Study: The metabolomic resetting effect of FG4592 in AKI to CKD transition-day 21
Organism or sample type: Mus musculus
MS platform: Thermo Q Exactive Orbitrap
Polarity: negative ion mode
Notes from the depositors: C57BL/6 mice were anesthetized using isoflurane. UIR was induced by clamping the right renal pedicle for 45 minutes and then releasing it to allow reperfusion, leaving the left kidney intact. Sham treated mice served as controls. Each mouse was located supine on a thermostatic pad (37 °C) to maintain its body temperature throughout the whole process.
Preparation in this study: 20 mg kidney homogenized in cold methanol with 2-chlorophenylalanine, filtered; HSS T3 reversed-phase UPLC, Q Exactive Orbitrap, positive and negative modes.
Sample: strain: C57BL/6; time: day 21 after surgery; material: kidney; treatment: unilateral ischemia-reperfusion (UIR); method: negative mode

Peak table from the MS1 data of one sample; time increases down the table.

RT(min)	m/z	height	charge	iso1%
7.51	153.867	6.6e4	-	-
7.51	218.049	5.8e4	-	-
7.51	288.896	4.6e4	-	-
7.51	84.950	3.7e4	-	-
7.51	155.864	3.3e4	-	-
7.53	160.076	4.8e5	1	9
7.53	387.203	2.0e5	-	-
7.53	303.992	1.8e5	1	19
7.53	240.043	4.1e4	-	-
7.53	172.829	3.1e4	-	-
7.53	234.077	3.0e4	-	-
7.55	116.070	5.3e5	-	-
7.55	272.908	5.6e4	-	-
7.55	270.911	5.4e4	-	-
7.55	234.933	5.2e4	-	-
7.55	142.068	4.9e4	-	-
7.55	338.907	4.8e4	-	-
7.55	247.947	4.3e4	-	-
7.55	340.904	4.0e4	-	-
7.55	274.905	3.5e4	-	-
7.55	245.950	3.4e4	-	-
7.55	247.155	2.9e4	-	-
7.56	245.093	2.2e5	1	15
7.56	456.283	5.8e4	-	-
7.56	236.930	5.3e4	-	-
7.56	418.882	3.2e4	-	-
7.57	117.018	3.0e5	1	6
7.57	158.977	4.4e5	-	-
7.58	173.045	3.9e4	-	-
7.59	411.108	6.2e5	1	18
7.59	375.131	3.9e5	1	16
7.59	438.127	3.5e5	1	22
7.59	255.089	3.4e5	1	12
7.59	459.093	5.4e4	-	-
7.59	493.068	3.7e4	-	-
7.61	130.050	2.3e5	-	-
7.61	197.048	1.8e5	1	8
7.61	170.832	5.5e4	-	-
7.61	168.835	3.6e4	-	-
7.65	159.101	8.6e4	-	-
